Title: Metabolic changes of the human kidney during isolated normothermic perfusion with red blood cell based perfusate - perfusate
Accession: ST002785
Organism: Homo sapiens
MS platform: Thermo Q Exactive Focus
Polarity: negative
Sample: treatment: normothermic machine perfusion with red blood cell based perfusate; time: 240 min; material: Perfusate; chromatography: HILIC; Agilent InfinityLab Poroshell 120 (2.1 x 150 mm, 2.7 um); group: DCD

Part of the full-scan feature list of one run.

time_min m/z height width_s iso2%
12.54 652.896 1.0e5 12 -
12.54 393.918 8.7e4 10 -
12.54 315.041 8.7e4 4 -
12.54 192.911 8.5e4 14 -
12.54 413.004 6.1e4 2 -
12.54 123.902 6.1e4 3 -
12.54 129.092 5.7e4 4 -
12.55 95.980 2.1e5 11 -
12.55 174.894 2.1e5 6 -
12.55 389.031 2.0e5 7 -
12.55 411.991 1.8e5 17 -
12.55 301.927 1.6e5 18 -
12.55 423.928 1.4e5 9 -
12.55 471.009 1.3e5 13 -
12.55 434.919 1.2e5 8 -
12.55 171.027 1.1e5 18 -
12.55 436.968 9.0e4 9 -
12.55 305.875 8.6e4 7 -
12.55 348.104 8.4e4 3 -
12.55 471.034 6.7e4 13 -
12.55 516.923 4.9e4 3 -
12.55 308.031 4.3e4 3 -
12.55 98.980 3.4e4 3 -
12.55 76.970 1.1e5 8 -
12.55 159.102 1.0e5 2 -
12.55 456.965 9.6e4 7 -
12.55 205.974 7.7e4 6 -
12.55 500.874 7.6e4 6 -
12.55 444.901 7.4e4 10 -
12.55 155.066 7.3e4 4 -
12.55 118.969 5.7e4 7 -
12.56 96.976 2.6e5 10 -
12.56 160.935 1.5e5 15 -
12.56 706.837 1.0e5 6 -
12.56 419.928 8.8e4 9 -
12.56 522.830 8.6e4 26 -
12.56 317.976 6.9e4 2 -
12.56 101.061 6.6e4 18 -
12.56 329.987 2.5e5 14 -
12.56 553.011 1.8e5 12 -
12.56 710.936 1.6e5 6 -
12.56 614.090 1.6e5 15 -
12.56 330.963 1.3e5 16 -
12.56 718.794 1.2e5 13 -
12.56 137.036 9.0e4 14 -
12.56 680.955 8.0e4 3 -
12.56 451.984 6.1e4 4 -
12.56 111.947 4.1e4 2 -
12.57 568.915 2.5e5 13 -
12.57 100.010 2.4e5 33 -
12.57 470.033 2.4e5 12 -
12.57 684.856 1.9e5 14 -
12.57 330.989 1.3e5 17 -
12.57 223.109 9.4e4 15 -
12.57 585.884 9.1e4 3 -
12.57 162.978 9.0e4 9 -
12.57 138.020 8.8e4 8 -
12.57 548.912 8.5e4 14 -
12.57 123.021 6.2e4 3 -
12.57 254.371 5.7e4 4 -
12.57 696.987 5.1e4 2 -
12.57 614.985 1.2e5 12 -
12.57 544.883 1.1e5 3 -
12.57 575.996 1.0e5 10 -
12.57 167.057 8.4e4 2 -
12.57 184.994 8.4e4 15 -
12.57 510.873 8.1e4 6 -
12.57 468.946 7.2e4 1 -
12.57 435.908 7.0e4 5 -
12.57 452.080 6.7e4 12 -
12.57 511.108 6.1e4 13 -
12.57 444.927 5.5e4 9 -
12.57 311.086 4.8e4 5 -
12.58 80.012 1.7e5 18 -
12.58 123.026 1.3e5 9 -
12.58 84.991 1.3e5 30 -
12.58 118.927 1.2e5 7 -
12.58 448.949 1.1e5 9 -
12.58 169.011 9.2e4 15 -
12.58 415.964 9.0e4 8 -
12.58 548.866 7.7e4 4 -
12.58 115.004 3.4e4 3 -
12.58 451.087 1.6e5 25 -
12.58 588.009 1.6e5 26 -
12.58 232.965 1.5e5 22 -
12.58 650.916 1.3e5 10 -
12.58 159.939 1.1e5 17 -
12.58 494.969 1.1e5 12 -
12.58 197.012 9.3e4 15 -
12.58 348.104 8.7e4 3 -
12.58 455.013 8.5e4 15 -
12.58 466.909 8.3e4 16 -
12.58 396.911 6.2e4 15 -
12.58 531.842 5.9e4 3 -
12.58 351.924 5.1e4 2 -
12.59 145.970 1.1e5 13 -
12.59 505.931 1.0e5 10 -
12.59 389.005 9.5e4 15 -
12.59 738.996 9.4e4 9 -
12.59 576.972 9.3e4 9 -
